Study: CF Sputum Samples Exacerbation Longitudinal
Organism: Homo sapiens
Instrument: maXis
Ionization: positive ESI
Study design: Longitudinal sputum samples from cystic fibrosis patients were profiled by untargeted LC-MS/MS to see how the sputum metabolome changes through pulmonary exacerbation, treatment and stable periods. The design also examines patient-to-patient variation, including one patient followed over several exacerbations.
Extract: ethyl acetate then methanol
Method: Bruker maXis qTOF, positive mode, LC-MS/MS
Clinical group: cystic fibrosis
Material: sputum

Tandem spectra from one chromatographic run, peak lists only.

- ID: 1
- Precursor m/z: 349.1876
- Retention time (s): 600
ProductMz	I(rel) [%]
349.1900	100.0
91.0540	32.5
213.0155	32.5
263.2632	31.3
133.0856	29.5
142.9578	29.5
281.2160	27.7
347.3214	27.7
320.3353	24.7
224.0054	24.1
179.0659	22.9
215.0361	20.5
347.2360	18.1
307.1346	15.7
150.1270	12.6
72.0652	3.6
$$$$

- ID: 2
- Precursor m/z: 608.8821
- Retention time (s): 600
ProductMz	I(rel) [%]
200.9538	100.0
270.9882	25.4
336.9700	21.0
135.0028	19.8
322.1366	18.5
146.9857	18.2
576.3975	16.6
282.3184	16.0
573.4579	16.0
68.0626	15.4
465.8465	15.4
606.3527	15.4
200.7847	14.7
226.9490	14.7
268.9516	14.7
607.3693	14.7
283.3158	14.1
381.3019	14.1
$$$$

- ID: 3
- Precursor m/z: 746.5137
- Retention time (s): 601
ProductMz	I(rel) [%]
746.5144	100.0
184.0752	72.0
744.4905	41.9
164.0105	41.0
707.5057	27.5
200.9545	21.8
158.9605	18.5
404.9171	15.9
167.9780	14.9
97.1010	13.1
400.8807	13.0
205.1967	12.5
120.9689	12.3
161.0833	11.9
265.9647	11.9
604.5605	11.8
603.5422	11.4
472.9065	11.2
$$$$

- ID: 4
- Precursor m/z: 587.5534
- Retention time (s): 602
ProductMz	I(rel) [%]
587.5556	100.0
158.9650	21.0
340.8757	16.0
412.8268	16.0
420.2924	15.0
338.8651	14.7
175.0434	14.5
585.3573	14.0
465.2411	12.7
322.8729	12.5
133.9848	12.2
513.4058	12.0
226.9541	11.7
562.3649	11.7
585.8774	11.7
489.4143	11.2
377.1589	10.5
230.9329	10.2
$$$$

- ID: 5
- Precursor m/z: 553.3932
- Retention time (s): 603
ProductMz	I(rel) [%]
550.6274	100.0
551.6387	93.4
313.1836	88.8
314.1928	49.0
226.9543	42.8
145.9615	32.6
345.1550	28.6
551.4970	28.6
517.8299	28.1
263.1921	26.5
551.3585	26.0
311.3202	24.5
315.1772	24.5
491.2564	23.0
550.5636	23.0
270.2842	22.4
264.9353	20.4
153.0526	18.4
$$$$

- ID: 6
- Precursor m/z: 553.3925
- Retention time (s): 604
ProductMz	I(rel) [%]
551.6340	100.0
550.6268	49.3
313.1815	46.0
553.4000	40.8
314.1865	31.9
227.0419	30.5
354.2168	29.6
379.7762	29.6
216.9218	28.6
263.2309	28.2
364.3527	27.7
158.9615	26.3
551.3526	25.8
263.2050	24.4
330.8967	24.4
406.1657	24.4
273.1087	23.0
419.1752	23.0
$$$$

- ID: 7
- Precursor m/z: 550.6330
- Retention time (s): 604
ProductMz	I(rel) [%]
550.6323	100.0
313.1790	39.9
226.9520	15.5
518.8494	12.9
257.1349	12.7
463.3071	12.3
230.9281	11.9
548.7709	11.7
158.9662	11.5
209.9563	11.5
452.8291	11.5
200.9511	11.3
242.9218	11.1
140.9589	10.3
197.9774	10.3
501.3026	10.1
319.2605	9.7
488.3186	9.5
$$$$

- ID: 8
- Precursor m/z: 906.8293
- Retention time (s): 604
ProductMz	I(rel) [%]
430.9168	100.0
362.9291	81.4
226.9536	61.9
772.5493	54.8
498.9108	51.9
634.8821	47.6
283.0244	46.7
770.5239	39.5
838.6146	37.6
150.1294	35.2
135.0045	26.7
841.5582	25.7
653.5374	24.8
748.7572	24.8
794.7928	24.8
499.9324	24.3
261.1234	23.3
469.2763	23.3
$$$$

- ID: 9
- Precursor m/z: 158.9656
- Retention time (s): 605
ProductMz	I(rel) [%]
146.0867	100.0
145.0793	35.0
115.0508	31.2
118.0631	28.4
131.0569	22.4
104.0496	14.2
75.9479	8.7
$$$$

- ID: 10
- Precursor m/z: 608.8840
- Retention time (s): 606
ProductMz	I(rel) [%]
200.9540	100.0
129.9905	25.2
270.9774	24.5
336.9700	21.7
336.9308	19.2
312.9305	15.0
406.9402	15.0
577.4060	14.7
550.3058	14.3
336.1339	14.0
607.3676	13.5
226.9562	13.3
576.9040	13.3
268.9346	12.4
285.0973	12.4
288.8835	12.4
590.8496	12.4
135.0039	12.2
$$$$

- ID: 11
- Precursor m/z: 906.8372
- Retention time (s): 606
ProductMz	I(rel) [%]
226.9548	100.0
566.8983	88.0
772.5269	79.2
362.9282	73.6
498.9169	64.8
472.9047	52.0
836.6333	52.0
430.9187	46.4
902.6840	46.4
703.4871	45.6
840.5424	45.6
651.9001	43.2
780.5445	43.2
842.5342	43.2
404.9113	42.4
502.9125	41.6
820.7429	41.6
322.1295	40.8
$$$$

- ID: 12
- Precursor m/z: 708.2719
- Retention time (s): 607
ProductMz	I(rel) [%]
667.2403	100.0
226.9526	39.9
184.0771	37.2
669.2584	35.6
341.2983	31.6
668.2496	27.7
261.2553	26.1
296.9901	25.7
642.8363	25.3
242.9280	24.5
706.4832	24.5
218.9174	24.1
301.2064	24.1
496.3377	22.5
390.8494	22.1
372.8887	21.7
200.9479	21.3
232.9059	21.3
$$$$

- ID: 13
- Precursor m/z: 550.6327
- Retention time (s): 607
ProductMz	I(rel) [%]
550.6333	100.0
158.9635	18.6
335.1750	11.8
310.0013	10.7
370.8393	10.5
298.8726	10.3
481.2769	10.3
181.0849	9.9
226.9520	9.9
200.9539	9.8
142.9530	9.4
190.9204	9.4
268.3018	9.2
441.3079	9.0
256.2708	8.8
298.9070	8.8
546.4843	8.8
353.9659	8.5
$$$$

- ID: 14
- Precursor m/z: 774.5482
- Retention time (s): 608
ProductMz	I(rel) [%]
184.0728	100.0
226.9527	58.6
772.5292	48.3
430.9090	32.6
164.0096	30.6
731.5042	30.6
362.9304	24.6
732.4953	19.3
387.2847	18.8
729.4748	17.9
436.8707	14.5
713.5042	14.5
158.9724	14.0
378.9118	13.6
195.1148	13.1
651.7883	13.1
414.2797	12.9
771.5797	12.6
$$$$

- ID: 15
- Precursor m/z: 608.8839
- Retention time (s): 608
ProductMz	I(rel) [%]
200.9544	100.0
265.9687	36.7
268.9444	25.2
226.9535	24.4
576.7941	24.4
607.0145	23.7
270.9901	22.6
239.1246	20.4
321.1158	20.4
188.0358	19.6
542.2958	19.6
197.9731	19.3
480.5349	19.3
202.9960	18.9
454.4822	18.5
281.2927	18.2
208.9482	17.8
266.9702	17.4
$$$$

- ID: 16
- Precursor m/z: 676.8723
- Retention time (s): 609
ProductMz	I(rel) [%]
200.9550	100.0
336.9292	81.3
158.9643	52.9
270.9832	34.9
226.9548	31.5
362.9220	26.3
169.0553	24.2
135.0062	23.9
266.9800	21.1
213.0765	20.1
313.2651	20.1
339.1582	18.7
624.8145	18.7
645.4072	18.3
476.9164	18.0
674.5737	18.0
248.2455	17.3
362.8689	17.3
$$$$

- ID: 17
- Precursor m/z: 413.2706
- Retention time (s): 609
ProductMz	I(rel) [%]
150.1280	100.0
296.9729	54.9
207.1026	53.1
198.9699	51.3
93.0724	47.8
133.0993	47.8
411.2755	45.1
145.9308	39.8
159.0238	38.9
162.9401	38.9
240.2276	38.1
302.1396	38.1
343.1392	37.2
371.1651	37.2
171.0120	36.3
315.2195	36.3
410.2026	34.5
411.3481	34.5
$$$$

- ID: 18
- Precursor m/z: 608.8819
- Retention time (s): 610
ProductMz	I(rel) [%]
200.9525	100.0
135.0034	33.1
146.9857	19.4
226.9573	19.1
129.9896	15.8
356.9376	15.8
158.9624	15.1
199.0794	15.1
371.2342	13.7
606.8918	13.7
564.5663	13.3
197.9690	12.8
265.9625	12.4
369.2429	12.4
404.9207	12.2
282.3099	11.9
388.8587	11.9
121.0049	11.7
$$$$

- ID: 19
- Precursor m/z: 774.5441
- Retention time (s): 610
ProductMz	I(rel) [%]
184.0749	100.0
772.5247	55.9
226.9535	43.7
430.9082	37.5
774.5474	36.4
771.4961	23.2
195.0041	20.5
362.9313	20.1
771.5612	17.7
416.9819	17.0
729.4825	16.8
184.2372	16.6
361.2852	14.6
164.0085	13.9
363.9464	13.7
149.1362	13.2
377.2787	13.2
416.2913	13.2
$$$$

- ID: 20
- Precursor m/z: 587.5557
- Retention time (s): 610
ProductMz	I(rel) [%]
587.5561	100.0
158.9674	64.8
309.3324	39.0
317.8929	32.4
336.9298	32.4
453.8164	31.3
585.8678	29.7
197.9774	28.6
209.0921	26.9
226.9490	26.9
355.1501	26.4
584.7460	26.4
408.9983	25.8
421.2191	25.8
584.4043	25.8
386.1868	25.3
555.2001	24.7
385.1721	24.2
$$$$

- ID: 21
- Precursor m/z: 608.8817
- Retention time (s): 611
ProductMz	I(rel) [%]
200.9540	100.0
226.9548	40.6
336.9246	34.7
270.9801	32.1
500.8839	21.1
159.9679	14.0
607.3724	12.8
134.9980	12.6
137.0592	12.6
158.9650	12.1
479.0136	11.6
202.9563	11.4
298.9138	11.2
242.9342	10.9
275.1648	10.9
353.1838	10.9
249.1683	10.7
473.1860	10.7
$$$$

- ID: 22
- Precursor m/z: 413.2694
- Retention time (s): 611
ProductMz	I(rel) [%]
150.1295	100.0
151.1296	33.7
240.9191	33.7
123.0406	32.5
171.0250	29.4
382.3325	27.6
136.1148	25.8
200.9539	25.8
353.1987	25.8
387.2592	23.3
413.2717	23.3
300.8865	22.7
410.4767	22.7
209.0979	17.2
232.0866	16.6
301.1407	11.7
$$$$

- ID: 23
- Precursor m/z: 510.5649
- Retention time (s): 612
ProductMz	I(rel) [%]
510.5658	100.0
130.1608	38.5
272.9212	37.4
226.9571	33.0
422.8299	31.3
282.3161	30.2
135.0049	29.6
492.5266	29.1
318.0135	28.5
211.0940	26.2
248.9672	26.2
292.9670	26.2
268.2953	25.1
464.5287	25.1
508.5421	25.1
255.2873	24.0
373.0732	24.0
494.3047	24.0
$$$$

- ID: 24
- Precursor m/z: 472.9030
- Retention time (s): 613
ProductMz	I(rel) [%]
200.9545	100.0
135.0041	93.8
471.3367	78.3
136.0081	76.3
263.0695	64.9
129.9928	62.9
158.9675	59.8
330.8822	53.6
197.1158	52.6
174.9539	51.5
279.9092	48.4
226.9580	47.4
471.3647	47.4
270.9783	45.3
422.8504	44.3
470.4108	42.3
172.1146	38.1
339.2462	38.1
$$$$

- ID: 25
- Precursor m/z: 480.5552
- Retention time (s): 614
ProductMz	I(rel) [%]
480.5600	100.0
208.9511	27.4
298.9104	26.2
472.8051	24.9
216.9255	22.4
230.9359	21.5
358.3263	21.5
477.5381	21.5
281.1392	19.4
360.3182	19.4
137.0568	18.6
441.2931	18.1
441.3246	16.5
270.9750	14.8
174.1257	13.9
345.1587	13.9
342.2623	12.2
479.0136	12.2
$$$$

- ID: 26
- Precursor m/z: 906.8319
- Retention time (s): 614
ProductMz	I(rel) [%]
430.9138	100.0
772.5180	75.5
226.9511	58.3
158.9652	57.8
363.9464	50.0
499.9160	48.3
498.9081	46.1
362.9354	43.3
773.5247	41.1
594.8279	35.5
631.3532	34.4
501.9578	32.8
129.9883	32.2
770.4948	32.2
841.5120	31.7
362.8802	31.1
566.8931	30.6
532.9056	30.0
$$$$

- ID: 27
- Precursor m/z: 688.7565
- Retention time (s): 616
ProductMz	I(rel) [%]
150.1280	100.0
667.7503	59.8
226.9550	55.4
667.2434	51.5
686.4453	47.1
352.9258	38.2
627.8626	33.8
685.4332	33.3
135.0072	32.8
426.2580	31.4
668.7406	29.4
294.9597	28.9
442.2239	27.9
184.0725	27.4
335.1896	27.4
467.8633	27.4
621.3073	27.4
621.5355	27.0
$$$$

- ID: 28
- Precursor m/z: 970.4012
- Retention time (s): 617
ProductMz	I(rel) [%]
668.2468	100.0
667.2452	93.3
669.2403	91.7
667.7521	75.3
668.7482	44.7
226.9494	43.5
970.4092	36.1
565.3373	28.6
893.2910	27.4
838.6279	26.3
430.9214	24.7
733.2496	24.7
669.7301	24.3
668.1331	23.5
695.8434	23.1
669.1006	22.7
677.2487	22.4
703.4490	22.0
$$$$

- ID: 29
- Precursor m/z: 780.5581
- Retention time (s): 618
ProductMz	I(rel) [%]
184.0739	100.0
780.5551	70.5
226.9530	65.6
597.4852	49.8
721.4807	42.8
388.2952	39.3
337.2713	36.1
778.5515	34.7
387.2925	30.9
720.4677	30.5
135.0119	27.7
722.4834	27.4
722.5325	27.0
146.9879	24.6
579.2822	24.6
614.2930	24.6
200.9528	24.2
362.9409	24.2
$$$$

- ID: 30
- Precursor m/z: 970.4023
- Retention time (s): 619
ProductMz	I(rel) [%]
703.4675	100.0
836.6293	37.1
967.7160	37.1
158.9660	36.0
226.9588	34.3
837.7809	34.3
893.6956	32.0
906.8444	32.0
331.2189	28.7
498.8957	28.7
694.8201	28.1
903.7545	28.1
430.9229	27.5
567.4688	27.5
968.5706	27.5
362.9264	27.0
566.8921	27.0
794.6357	27.0
$$$$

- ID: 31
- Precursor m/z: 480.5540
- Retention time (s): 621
ProductMz	I(rel) [%]
480.5548	100.0
478.3779	14.4
127.1517	9.8
111.1230	9.5
230.9298	8.4
413.2676	7.9
256.2950	7.4
181.0849	7.3
267.1556	7.3
379.1714	5.9
478.4170	5.7
371.1728	5.4
216.9255	5.3
257.3009	5.3
441.2992	5.0
275.1912	4.6
303.9134	4.6
342.2623	4.5
$$$$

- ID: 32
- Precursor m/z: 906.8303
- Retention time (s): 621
ProductMz	I(rel) [%]
430.9169	100.0
362.9304	97.6
566.8892	86.6
226.9538	79.9
772.5341	53.1
773.5490	45.0
498.9009	40.7
158.9635	40.2
836.6260	40.2
294.9411	39.7
434.9082	39.2
283.0219	34.4
431.9192	33.5
795.5841	30.2
796.7409	30.2
793.8393	29.7
704.9816	28.2
200.9511	27.8
$$$$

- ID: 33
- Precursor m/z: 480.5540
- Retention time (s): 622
ProductMz	I(rel) [%]
480.5534	100.0
202.9620	8.8
228.2791	8.4
240.9191	7.8
338.8797	7.6
242.2863	7.4
463.2942	7.2
214.2517	6.1
206.9308	5.8
164.9404	5.5
425.2766	5.3
478.3517	5.3
421.2191	4.9
221.1166	4.7
338.2828	4.5
256.3061	4.4
452.8418	4.4
398.8947	4.3
$$$$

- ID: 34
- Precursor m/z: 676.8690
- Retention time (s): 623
ProductMz	I(rel) [%]
200.9542	100.0
270.9749	40.6
265.9605	23.6
336.9303	23.1
674.6047	21.6
169.1588	20.2
135.0072	19.3
226.9550	18.4
269.9931	18.2
526.8311	18.2
148.0469	16.7
475.1578	16.1
360.9532	15.8
202.9620	15.3
394.9101	15.3
413.2676	15.3
482.5264	14.4
401.1676	14.1
$$$$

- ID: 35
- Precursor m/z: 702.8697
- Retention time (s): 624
ProductMz	I(rel) [%]
339.2934	100.0
226.9536	49.4
364.2661	46.1
184.0759	35.3
337.2769	29.8
340.2946	27.2
362.9278	24.2
158.9651	16.3
561.5225	13.7
294.9436	13.3
149.1337	12.9
341.3001	12.5
438.3050	10.3
311.2575	9.5
562.5419	8.1
205.1111	7.6
308.3119	7.6
480.5655	7.5
$$$$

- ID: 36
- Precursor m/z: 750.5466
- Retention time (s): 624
ProductMz	I(rel) [%]
750.5490	100.0
164.0095	69.8
747.5063	33.4
748.5454	32.5
707.5099	32.2
145.9988	31.5
361.2822	30.2
748.5127	28.2
200.9511	27.6
705.4884	25.3
392.3002	24.7
270.9846	23.0
190.1677	22.7
710.3852	22.4
184.0713	21.8
226.9561	21.8
342.8701	21.1
362.9353	21.1
$$$$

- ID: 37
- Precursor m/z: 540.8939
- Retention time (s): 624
ProductMz	I(rel) [%]
200.9552	100.0
135.0034	85.2
226.9580	42.6
216.9313	30.5
90.9819	27.8
537.5693	27.8
233.1216	26.9
158.9711	26.0
249.1337	25.6
169.9829	25.1
150.1304	24.7
283.3191	22.0
133.0879	19.7
132.9915	19.3
537.6102	19.3
538.6051	19.3
500.2382	18.8
270.9947	17.9
$$$$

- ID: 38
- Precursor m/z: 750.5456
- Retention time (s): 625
ProductMz	I(rel) [%]
164.0103	100.0
226.9572	89.0
707.5023	51.6
709.3936	51.6
750.5401	49.1
361.2799	44.1
270.9793	38.8
184.0784	37.7
748.5160	35.9
120.9644	31.0
747.5134	30.2
185.0891	27.8
746.5070	26.0
197.9634	23.5
363.2936	23.5
605.5394	23.5
362.2825	23.1
298.0371	22.1
$$$$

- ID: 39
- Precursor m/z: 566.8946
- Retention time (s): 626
ProductMz	I(rel) [%]
226.9535	100.0
158.9656	38.0
227.9533	12.8
230.9238	8.6
228.9652	7.8
362.9359	7.6
565.3941	7.6
159.9736	7.3
200.9539	7.1
212.2406	7.1
309.1679	7.1
283.2621	7.0
564.3110	7.0
563.3611	6.8
565.3497	6.8
312.3323	6.6
435.9020	6.4
137.1337	6.1
$$$$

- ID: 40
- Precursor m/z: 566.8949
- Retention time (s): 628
ProductMz	I(rel) [%]
226.9551	100.0
158.9650	43.3
294.9448	12.0
504.8379	9.3
230.9329	8.4
257.0711	8.0
282.1880	6.9
90.9753	6.7
159.9744	6.7
249.0300	6.7
564.3441	6.4
565.3137	6.3
388.3291	6.1
227.9548	5.9
284.2981	5.9
311.2886	5.6
310.3202	5.5
362.9293	5.5
$$$$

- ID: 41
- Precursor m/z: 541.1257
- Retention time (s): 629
ProductMz	I(rel) [%]
541.1246	100.0
200.9529	68.4
158.9610	64.2
135.0063	47.8
538.5807	27.7
197.9774	26.4
539.5960	24.2
538.6164	22.9
109.1014	22.6
420.8638	22.3
500.3005	20.0
166.0028	19.7
438.2278	19.7
124.0426	18.7
340.8830	18.1
282.3251	17.7
162.9477	17.4
283.1081	17.1
$$$$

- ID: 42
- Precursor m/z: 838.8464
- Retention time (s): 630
ProductMz	I(rel) [%]
430.9196	100.0
362.9297	53.6
498.9050	39.9
772.5240	33.4
226.9567	31.7
158.9644	26.3
363.9339	22.9
525.0465	21.0
836.6351	18.4
190.0552	18.1
770.5367	17.8
774.5400	17.8
325.1656	17.3
294.9395	17.0
566.9018	17.0
835.6142	16.4
295.1580	15.6
692.2415	15.3
$$$$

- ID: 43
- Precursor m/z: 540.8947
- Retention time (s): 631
ProductMz	I(rel) [%]
200.9547	100.0
135.0062	32.1
538.5900	31.0
286.3218	30.1
129.9870	18.4
537.5749	17.8
132.9892	16.2
265.9664	15.6
494.3180	15.1
443.3588	14.8
351.1860	14.5
378.8537	14.2
270.9947	14.0
336.9262	13.7
220.8947	13.4
226.9610	13.1
300.2952	12.6
330.8967	12.6
$$$$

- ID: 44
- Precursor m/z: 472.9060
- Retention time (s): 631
ProductMz	I(rel) [%]
135.0048	100.0
130.9954	53.5
471.3401	43.6
158.9658	37.2
295.0896	30.2
269.0391	29.7
470.3288	29.1
471.2874	26.2
116.0520	23.8
283.1081	23.8
270.9816	23.3
330.8822	22.7
200.9556	20.3
202.9875	19.2
230.9298	18.6
203.0272	18.0
337.2806	18.0
265.9631	16.9
$$$$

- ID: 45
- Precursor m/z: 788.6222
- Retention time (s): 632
ProductMz	I(rel) [%]
184.0753	100.0
226.9573	38.9
164.0139	24.3
603.5479	23.6
362.9315	22.8
378.9196	18.8
336.9371	17.8
158.9711	16.3
519.2711	15.1
218.9350	14.7
266.9572	14.7
311.0288	14.4
729.4875	14.2
784.5864	13.7
446.9118	13.5
146.9857	13.2
242.9683	13.2
345.9244	13.2
$$$$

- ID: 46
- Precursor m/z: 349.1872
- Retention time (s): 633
ProductMz	I(rel) [%]
349.1848	100.0
132.9869	38.1
347.1507	36.3
237.1131	32.2
237.1560	27.4
301.8906	27.4
219.8548	25.0
325.2373	3.6
$$$$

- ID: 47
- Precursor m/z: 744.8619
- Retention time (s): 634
ProductMz	I(rel) [%]
336.9340	100.0
200.9497	42.0
404.9203	41.7
184.0769	38.6
135.0089	37.1
158.9686	33.3
226.9529	32.6
270.9817	31.1
521.8865	29.9
430.9219	28.4
267.0222	26.1
325.9663	22.7
540.2262	21.6
122.1019	21.2
702.0309	20.8
311.1797	20.5
598.5030	20.5
249.1651	20.1
$$$$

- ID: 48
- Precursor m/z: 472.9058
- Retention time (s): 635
ProductMz	I(rel) [%]
200.9545	100.0
135.0012	66.4
270.9792	62.5
471.3452	32.1
197.9810	28.6
281.1425	24.7
226.9523	24.3
137.0568	23.5
287.9405	23.5
283.0947	22.8
129.9905	20.5
158.9670	20.5
233.0791	19.3
471.2313	18.9
159.9663	18.2
285.1376	18.2
268.1226	17.8
230.9298	16.6
$$$$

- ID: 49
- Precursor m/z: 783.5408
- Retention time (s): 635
ProductMz	I(rel) [%]
184.0746	100.0
647.5691	36.2
647.5594	31.0
534.8580	19.3
648.5645	17.4
174.9513	16.3
780.5665	16.1
599.2531	15.6
184.0455	15.4
475.3748	14.7
197.9718	14.5
658.7881	14.5
465.3226	14.0
158.9665	13.5
540.8647	13.5
599.5140	13.5
781.5388	13.5
538.8024	13.3
$$$$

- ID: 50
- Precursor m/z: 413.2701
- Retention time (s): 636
ProductMz	I(rel) [%]
150.1268	100.0
301.1516	67.7
295.2640	52.4
158.9660	51.6
163.0824	47.6
162.9375	43.6
116.0585	42.7
236.0906	42.7
209.0806	40.3
123.0423	39.5
411.3279	39.5
398.2034	37.9
192.0771	37.1
411.2634	37.1
190.0195	35.5
189.0140	32.3
293.1306	31.4
260.1274	30.6
$$$$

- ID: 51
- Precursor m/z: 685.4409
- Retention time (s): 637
ProductMz	I(rel) [%]
685.4431	100.0
158.9635	23.3
398.8868	23.3
295.1717	22.9
297.1273	21.9
502.8678	21.9
148.9588	21.1
150.1270	20.4
153.0452	20.1
363.1874	20.1
619.5673	20.1
670.5789	20.1
505.8848	19.0
583.4665	19.0
429.2174	18.3
230.9329	17.9
510.5777	17.9
666.5959	17.9
$$$$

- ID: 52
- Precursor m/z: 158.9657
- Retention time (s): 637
ProductMz	I(rel) [%]
146.0858	100.0
145.0821	34.9
132.0658	27.1
117.0511	20.2
$$$$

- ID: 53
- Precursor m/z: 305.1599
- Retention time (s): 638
ProductMz	I(rel) [%]
305.1581	100.0
212.2346	65.4
91.0552	53.7
274.1555	44.8
261.1427	44.1
213.2363	36.8
182.1604	36.0
148.1171	32.3
290.1431	32.3
289.1578	25.7
108.0894	22.1
303.1506	18.4
$$$$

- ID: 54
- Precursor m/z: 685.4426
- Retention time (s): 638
ProductMz	I(rel) [%]
685.4421	100.0
226.9512	55.2
449.8188	29.1
158.9711	23.9
547.2195	23.9
546.9124	23.0
362.9864	22.6
360.0349	22.2
417.4006	21.3
476.2690	21.3
372.2395	19.6
464.8805	19.6
524.8231	19.1
366.9100	18.7
405.3319	18.7
628.5110	18.7
683.4321	18.7
239.9562	18.3
$$$$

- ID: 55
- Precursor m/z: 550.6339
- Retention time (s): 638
ProductMz	I(rel) [%]
550.6325	100.0
494.8801	11.5
477.2598	10.2
314.3368	10.0
181.0902	9.9
209.9765	9.7
315.9443	9.3
195.1064	9.1
329.2459	9.0
162.9426	8.7
158.9711	8.5
226.9641	8.4
414.2797	8.4
250.1619	8.1
208.9442	7.8
321.1479	7.8
323.1447	7.3
355.2964	7.0
$$$$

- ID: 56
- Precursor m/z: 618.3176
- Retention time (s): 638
ProductMz	I(rel) [%]
521.2278	100.0
523.2306	48.4
522.2347	37.1
333.0723	34.1
315.0582	18.0
524.2289	13.1
317.0594	12.9
334.0738	12.1
298.9207	11.4
335.0682	11.3
216.9255	9.7
462.1940	9.0
150.1318	8.6
336.9262	8.4
318.0703	8.0
333.2068	7.9
614.5544	7.9
517.9975	7.8
$$$$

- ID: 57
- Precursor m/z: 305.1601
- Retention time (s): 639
ProductMz	I(rel) [%]
305.1574	100.0
278.1739	37.6
121.0946	28.6
212.2435	27.0
290.1804	23.3
286.1905	19.6
303.1818	18.0
213.2392	13.8
$$$$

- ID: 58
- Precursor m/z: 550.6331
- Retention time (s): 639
ProductMz	I(rel) [%]
550.6321	100.0
189.0496	14.1
230.9513	13.7
289.1135	13.7
246.0492	13.1
547.3417	12.9
129.9928	12.3
230.9395	12.3
540.7906	12.1
217.1160	10.9
185.0810	9.8
207.1054	9.8
193.0907	9.6
413.2717	9.6
509.9214	9.4
298.9185	9.0
313.1836	9.0
547.7038	9.0
$$$$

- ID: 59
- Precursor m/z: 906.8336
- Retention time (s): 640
ProductMz	I(rel) [%]
430.9205	100.0
226.9529	91.7
294.9448	52.3
498.9128	48.1
566.9041	46.5
362.9315	39.0
498.7837	34.9
772.5164	34.9
411.2513	33.2
216.9265	30.7
634.8848	28.2
513.9605	26.6
336.9225	25.3
363.9305	25.3
647.5552	25.3
740.2775	25.3
627.2992	24.9
567.8975	24.1
$$$$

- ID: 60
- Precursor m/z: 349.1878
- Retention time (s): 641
ProductMz	I(rel) [%]
349.1905	100.0
347.1693	55.4
123.0450	51.2
207.0682	43.0
319.1858	38.8
239.0292	34.7
167.9960	33.9
347.2620	30.6
191.0717	26.4
345.9874	16.5
346.8467	15.7
$$$$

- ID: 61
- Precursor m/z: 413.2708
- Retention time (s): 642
ProductMz	I(rel) [%]
150.1306	100.0
413.2732	48.1
277.1856	40.0
239.1277	39.4
301.1469	36.9
134.0990	31.9
410.4283	25.0
411.3199	24.4
411.3647	23.8
135.1067	21.3
359.0990	15.0
410.8962	10.6
302.1500	10.0
124.0714	3.8
$$$$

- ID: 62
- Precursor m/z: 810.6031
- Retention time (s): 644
ProductMz	I(rel) [%]
150.1284	100.0
810.6071	67.9
751.5374	47.4
208.0002	44.4
647.5624	43.3
336.9341	41.4
226.9574	36.2
430.9071	25.4
749.5463	25.4
135.1038	23.1
580.7968	23.1
630.5933	22.8
362.9426	22.4
743.5757	22.4
605.7697	22.0
807.5671	22.0
265.9649	21.6
270.9845	21.3
$$$$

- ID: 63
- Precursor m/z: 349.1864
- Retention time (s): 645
ProductMz	I(rel) [%]
349.1895	100.0
331.1030	26.7
150.1294	16.7
316.1707	14.7
$$$$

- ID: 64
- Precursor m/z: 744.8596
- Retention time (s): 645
ProductMz	I(rel) [%]
226.9578	100.0
472.9149	67.4
474.9552	51.6
742.5450	50.0
336.9315	47.3
741.6065	36.4
337.2697	35.3
560.8557	32.1
608.8840	31.5
351.1819	31.0
445.2507	30.4
610.9116	29.9
235.1009	27.7
490.5067	27.7
540.8799	27.7
249.1494	26.6
381.3019	26.1
430.9038	26.1
$$$$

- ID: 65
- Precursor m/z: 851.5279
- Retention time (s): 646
ProductMz	I(rel) [%]
226.9549	100.0
158.9643	31.3
310.9130	17.1
404.9153	16.5
132.9914	16.1
647.5591	13.1
683.3427	12.3
650.5492	12.1
469.2892	11.8
781.5498	11.4
230.0415	11.2
682.6093	11.0
784.6052	10.8
721.4897	10.4
378.8885	10.2
487.3647	10.2
438.1903	10.1
447.9148	10.1
$$$$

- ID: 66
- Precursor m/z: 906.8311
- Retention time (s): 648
ProductMz	I(rel) [%]
430.9165	100.0
362.9327	33.0
226.9544	32.0
566.8964	31.7
432.9143	28.1
498.9025	22.7
647.5514	21.4
200.9596	19.3
277.1790	19.1
705.3146	17.5
449.2913	17.0
782.7311	16.2
770.8557	15.5
282.9943	15.2
648.5888	14.7
840.5770	14.7
283.0177	14.2
281.1325	13.9
$$$$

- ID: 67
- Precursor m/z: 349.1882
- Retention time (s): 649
ProductMz	I(rel) [%]
349.1860	100.0
283.0847	21.0
277.1491	19.9
289.1338	17.8
334.1774	17.5
347.1841	17.5
283.0478	15.7
141.9198	15.4
291.1712	13.3
327.6681	11.9
336.1631	11.5
$$$$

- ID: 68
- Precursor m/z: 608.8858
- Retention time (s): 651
ProductMz	I(rel) [%]
200.9549	100.0
282.3170	35.8
336.9276	24.9
226.9582	21.0
265.9629	20.8
574.3733	15.4
129.9904	15.0
359.1933	12.7
135.0026	12.5
283.2640	11.9
240.9345	11.7
520.5935	11.7
511.5495	11.1
268.9412	10.9
158.9723	10.5
160.9722	10.3
296.9935	10.3
521.4456	10.3
$$$$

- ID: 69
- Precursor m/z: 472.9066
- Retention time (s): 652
ProductMz	I(rel) [%]
200.9554	100.0
135.0018	43.8
265.9664	32.5
129.9873	23.6
266.9691	23.6
136.0081	22.9
270.9821	20.9
235.1253	19.5
94.0677	17.5
226.9494	16.4
177.0926	15.4
301.1822	15.4
339.0703	15.4
261.1073	14.7
431.2112	14.4
336.9316	13.7
470.2252	13.4
197.9802	13.0
$$$$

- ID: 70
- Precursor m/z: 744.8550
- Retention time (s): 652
ProductMz	I(rel) [%]
430.9153	100.0
226.9532	91.8
498.9067	88.8
742.5824	87.7
472.9120	72.5
337.9352	67.3
540.8996	67.3
644.5176	64.3
135.0049	62.3
586.8654	61.2
608.8814	61.2
542.9468	60.2
200.9565	56.1
184.0741	55.1
270.9714	55.1
406.3582	55.1
605.5661	55.1
678.8655	55.1
$$$$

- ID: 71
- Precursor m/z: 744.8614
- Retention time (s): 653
ProductMz	I(rel) [%]
472.9041	100.0
404.9202	60.3
336.9326	59.8
540.8944	59.8
270.9884	55.0
200.9539	48.1
474.9539	47.6
406.9601	43.4
226.9501	40.2
515.3375	36.5
453.1679	33.9
741.5450	33.9
742.5582	31.2
265.9872	30.2
271.0602	29.6
403.9507	29.6
338.9237	28.6
430.9143	28.6
$$$$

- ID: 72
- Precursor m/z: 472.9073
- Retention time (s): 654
ProductMz	I(rel) [%]
200.9553	100.0
270.9806	51.7
471.3368	30.2
135.0072	25.7
403.3190	24.5
136.0104	24.1
247.0992	23.8
163.0722	23.0
201.0188	23.0
226.9513	23.0
201.9552	21.5
470.2511	21.5
172.1187	21.1
339.1545	20.8
471.1017	20.0
129.9928	19.3
470.4367	19.3
158.9610	18.1
$$$$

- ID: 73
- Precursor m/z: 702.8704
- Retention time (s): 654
ProductMz	I(rel) [%]
226.9533	100.0
362.9298	40.4
339.2927	19.2
430.9205	18.0
158.9669	11.5
184.0762	10.9
227.9579	9.8
294.9398	8.9
337.2780	8.9
265.2528	8.5
561.5308	8.1
125.0096	6.6
354.3329	6.2
355.3414	6.1
432.8368	5.9
286.9518	5.7
340.3052	5.7
531.4365	5.7
$$$$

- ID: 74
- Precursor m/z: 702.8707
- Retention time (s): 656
ProductMz	I(rel) [%]
226.9533	100.0
339.2910	28.5
158.9669	11.0
362.9335	9.5
294.9390	8.3
364.2660	8.3
430.9213	7.7
184.0744	6.1
438.3042	6.1
561.5226	6.1
700.4604	6.1
227.9766	5.4
668.8998	5.4
139.0421	4.7
686.6971	4.1
428.8711	4.1
390.2689	4.0
338.9273	3.9
$$$$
